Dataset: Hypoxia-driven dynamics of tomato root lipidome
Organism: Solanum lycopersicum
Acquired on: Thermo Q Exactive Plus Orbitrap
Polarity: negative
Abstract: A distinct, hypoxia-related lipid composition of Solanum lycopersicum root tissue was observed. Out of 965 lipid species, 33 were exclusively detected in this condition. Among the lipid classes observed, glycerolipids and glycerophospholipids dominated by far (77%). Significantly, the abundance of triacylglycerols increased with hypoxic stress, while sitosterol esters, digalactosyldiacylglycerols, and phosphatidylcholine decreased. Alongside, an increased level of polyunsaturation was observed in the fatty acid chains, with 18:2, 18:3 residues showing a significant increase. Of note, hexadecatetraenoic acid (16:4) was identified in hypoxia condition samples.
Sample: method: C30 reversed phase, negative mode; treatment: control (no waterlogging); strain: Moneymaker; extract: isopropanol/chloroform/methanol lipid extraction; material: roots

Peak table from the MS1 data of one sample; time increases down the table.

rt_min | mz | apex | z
9.89 | 236.0827 | 1.2e5 | -
9.89 | 158.9684 | 1.1e5 | -
9.89 | 148.9380 | 9.5e4 | -
9.89 | 407.1690 | 8.0e4 | -
9.89 | 797.5172 | 7.1e4 | -
9.91 | 116.9315 | 7.9e4 | -
9.91 | 158.9109 | 6.7e4 | -
9.94 | 130.9278 | 3.3e5 | -
9.94 | 112.9808 | 2.0e5 | -
9.94 | 128.9273 | 1.6e5 | -
9.94 | 160.9901 | 9.5e4 | -
9.94 | 260.8991 | 8.2e4 | -
9.94 | 338.8578 | 7.5e4 | -
9.97 | 112.9804 | 1.8e5 | -
9.97 | 804.1982 | 1.2e5 | -
9.97 | 116.9238 | 9.0e4 | -
9.97 | 144.9168 | 7.4e4 | -
9.97 | 905.4736 | 7.1e4 | -
9.99 | 100.9246 | 4.5e5 | -
9.99 | 115.9152 | 1.2e5 | -
9.99 | 112.9462 | 1.2e5 | -
9.99 | 604.4618 | 7.7e4 | -
9.99 | 647.4777 | 5.8e4 | -
10.02 | 633.4375 | 1.6e5 | 1
10.02 | 160.9345 | 1.4e5 | -
10.02 | 158.9817 | 1.1e5 | -
10.02 | 417.8761 | 9.8e4 | -
10.02 | 115.9607 | 9.5e4 | -
10.02 | 590.4463 | 9.3e4 | -
10.02 | 159.0408 | 8.5e4 | -
10.02 | 204.8822 | 7.7e4 | -
10.02 | 116.9688 | 6.2e4 | -
10.05 | 206.8827 | 9.2e4 | -
10.05 | 213.9184 | 5.9e4 | -
10.07 | 113.0230 | 2.3e5 | -
10.10 | 597.1888 | 1.6e5 | 1
10.10 | 551.1988 | 1.2e5 | 1
10.10 | 112.9977 | 8.5e4 | -
10.13 | 638.4406 | 2.3e5 | 1
10.13 | 708.4616 | 9.3e4 | 1
10.15 | 730.5120 | 7.4e4 | -
10.18 | 669.4952 | 6.6e4 | 1
10.20 | 839.4988 | 4.3e5 | 1
10.22 | 697.4900 | 3.5e5 | 1
10.22 | 294.1794 | 6.1e4 | -
10.24 | 829.4874 | 8.7e4 | 1
10.26 | 817.4877 | 2.5e5 | 1
10.26 | 207.1385 | 8.6e4 | -
10.28 | 437.2059 | 8.3e4 | -
10.28 | 728.5327 | 6.1e4 | -
10.28 | 158.8920 | 5.7e4 | -
10.30 | 109.0664 | 2.4e5 | -
10.30 | 109.1779 | 1.4e5 | -
10.33 | 608.3937 | 1.4e5 | 1
10.36 | 691.4349 | 1.7e5 | 1
10.38 | 274.8959 | 7.1e4 | -
10.41 | 136.8905 | 4.6e5 | -
10.41 | 100.9245 | 4.4e5 | -
10.41 | 259.9007 | 4.3e5 | -
10.41 | 146.9207 | 3.1e5 | -
10.41 | 201.8584 | 2.1e5 | -
10.41 | 333.8560 | 1.7e5 | -
10.41 | 838.4335 | 1.4e5 | 1
10.41 | 146.9266 | 1.4e5 | -
10.41 | 145.9257 | 1.3e5 | -
10.41 | 115.8786 | 1.2e5 | -
10.41 | 198.8638 | 1.2e5 | -
10.41 | 157.9000 | 1.1e5 | -
10.41 | 780.4821 | 1.0e5 | 1
10.41 | 144.9283 | 8.9e4 | -
10.41 | 116.9315 | 8.3e4 | -
10.41 | 116.9237 | 7.8e4 | -
10.41 | 144.8653 | 6.9e4 | -
10.41 | 116.8860 | 6.6e4 | -
10.41 | 150.8885 | 5.7e4 | -
10.44 | 216.8792 | 5.2e5 | -
10.44 | 643.1789 | 3.7e5 | 1
10.44 | 224.8799 | 3.6e5 | -
10.44 | 190.8876 | 3.5e5 | -
10.44 | 218.8775 | 3.4e5 | -
10.44 | 221.8784 | 3.3e5 | -
10.44 | 130.9277 | 3.3e5 | -
10.44 | 336.8557 | 3.0e5 | -
10.44 | 188.8870 | 2.6e5 | -
10.44 | 187.8881 | 2.3e5 | -
10.44 | 184.8890 | 2.2e5 | -
10.44 | 334.8549 | 2.2e5 | -
10.44 | 160.8917 | 1.9e5 | -
10.44 | 134.9206 | 1.8e5 | -
10.44 | 156.8938 | 1.8e5 | -
10.44 | 118.9351 | 1.8e5 | -
10.44 | 159.8929 | 1.8e5 | -
10.44 | 330.8570 | 1.6e5 | -
10.44 | 135.8936 | 1.5e5 | -
10.44 | 189.8883 | 1.5e5 | -
10.44 | 192.8897 | 1.4e5 | -
10.44 | 186.8873 | 1.3e5 | -
10.44 | 260.8990 | 1.3e5 | -
10.44 | 335.8562 | 1.2e5 | -
10.44 | 161.8930 | 1.1e5 | -
10.44 | 158.8922 | 1.1e5 | -
10.44 | 212.8491 | 1.1e5 | -
10.44 | 118.9315 | 1.0e5 | -
10.44 | 115.9228 | 9.4e4 | -
10.44 | 194.8776 | 8.1e4 | -
10.44 | 144.9165 | 8.0e4 | -
10.44 | 209.8493 | 7.5e4 | -
10.44 | 196.8783 | 7.4e4 | -
10.44 | 210.8483 | 7.4e4 | -
10.44 | 115.9405 | 7.0e4 | -
10.44 | 206.8503 | 6.8e4 | -
10.44 | 228.8536 | 5.7e4 | -
10.44 | 137.8907 | 5.5e4 | -
10.44 | 190.8797 | 5.4e4 | -
10.44 | 208.8482 | 5.4e4 | -
10.46 | 131.9144 | 2.8e5 | -
10.46 | 162.8925 | 2.6e5 | -
10.46 | 256.9063 | 2.4e5 | -
10.46 | 160.9174 | 2.0e5 | -
10.46 | 213.9102 | 1.9e5 | -
10.46 | 332.8552 | 1.1e5 | -
10.46 | 115.9592 | 1.1e5 | -
10.46 | 338.8577 | 1.1e5 | -
10.46 | 164.8945 | 1.1e5 | -
10.46 | 806.4969 | 9.2e4 | 1
10.46 | 629.1267 | 7.8e4 | 1
10.46 | 132.8990 | 7.1e4 | -
10.46 | 116.9676 | 6.7e4 | -
10.46 | 214.8510 | 6.6e4 | -
10.46 | 144.9783 | 6.4e4 | -
10.46 | 146.8974 | 5.7e4 | -
10.46 | 119.9334 | 5.7e4 | -
10.46 | 214.9088 | 5.6e4 | -
10.49 | 210.9160 | 1.1e5 | -
10.49 | 791.4952 | 7.8e4 | 1
10.52 | 176.9124 | 1.2e5 | -
10.52 | 127.0388 | 8.4e4 | -
10.54 | 112.9801 | 1.8e5 | -
10.54 | 158.9677 | 1.0e5 | -
10.54 | 112.9977 | 8.6e4 | -
10.54 | 158.9806 | 7.8e4 | -
10.57 | 616.4619 | 3.3e5 | 1
10.57 | 810.5296 | 2.5e5 | 1
10.57 | 591.4304 | 1.2e5 | 1
10.60 | 551.1991 | 8.9e4 | 1
10.60 | 583.1368 | 7.9e4 | 1
10.63 | 789.5162 | 2.3e5 | 1
10.63 | 597.1890 | 2.0e5 | 1
10.63 | 437.2058 | 9.3e4 | 1
10.63 | 116.9228 | 7.1e4 | -
10.65 | 843.5034 | 1.1e5 | 1
10.68 | 772.5140 | 4.7e5 | 1
10.68 | 784.5139 | 9.9e4 | 1
10.71 | 619.4809 | 1.5e5 | -
10.71 | 119.9230 | 9.2e4 | -
10.71 | 304.8988 | 7.8e4 | -
10.73 | 130.9278 | 2.9e5 | -
10.73 | 805.4871 | 1.7e5 | -
10.73 | 343.8527 | 7.0e4 | -
10.76 | 112.9448 | 1.7e5 | -
10.76 | 257.9085 | 1.2e5 | -
10.76 | 115.9150 | 1.1e5 | -
10.76 | 116.9238 | 9.0e4 | -
10.76 | 158.9682 | 9.0e4 | -
10.76 | 144.9164 | 7.7e4 | -
10.76 | 293.8700 | 5.5e4 | -
10.79 | 100.9245 | 4.3e5 | -
10.79 | 101.9227 | 1.3e5 | -
10.79 | 146.9302 | 6.2e4 | -
10.81 | 303.8986 | 3.5e5 | -
10.81 | 341.8574 | 1.8e5 | -
10.81 | 112.9976 | 7.9e4 | -
10.81 | 158.0813 | 6.9e4 | -
10.84 | 618.4776 | 3.8e5 | -
10.84 | 199.8504 | 3.5e5 | -
10.84 | 342.8551 | 2.2e5 | -
10.84 | 332.8267 | 9.9e4 | -
10.84 | 206.8827 | 8.8e4 | -
10.84 | 842.5562 | 6.6e4 | 1
10.84 | 144.9795 | 6.2e4 | -
10.84 | 213.9183 | 5.7e4 | -
10.84 | 331.8289 | 5.5e4 | -
10.87 | 778.5034 | 2.4e5 | 1
10.87 | 824.5453 | 1.7e5 | 1
10.87 | 261.9142 | 9.0e4 | -
10.87 | 228.9055 | 6.8e4 | -
10.89 | 417.8760 | 1.0e5 | 1
10.92 | 160.9345 | 1.5e5 | -
10.92 | 200.8510 | 9.0e4 | -
10.92 | 730.5038 | 7.0e4 | -
10.92 | 340.8597 | 6.8e4 | -
10.92 | 183.8971 | 5.7e4 | -
10.95 | 112.9454 | 1.8e5 | -
10.97 | 722.4771 | 3.4e5 | 1
10.97 | 752.5243 | 1.7e5 | 1
10.97 | 112.9875 | 1.5e5 | -
10.97 | 112.9895 | 7.8e4 | -
10.97 | 772.5140 | 6.1e4 | -
11.00 | 115.8786 | 1.1e5 | -
11.00 | 158.9090 | 1.1e5 | -
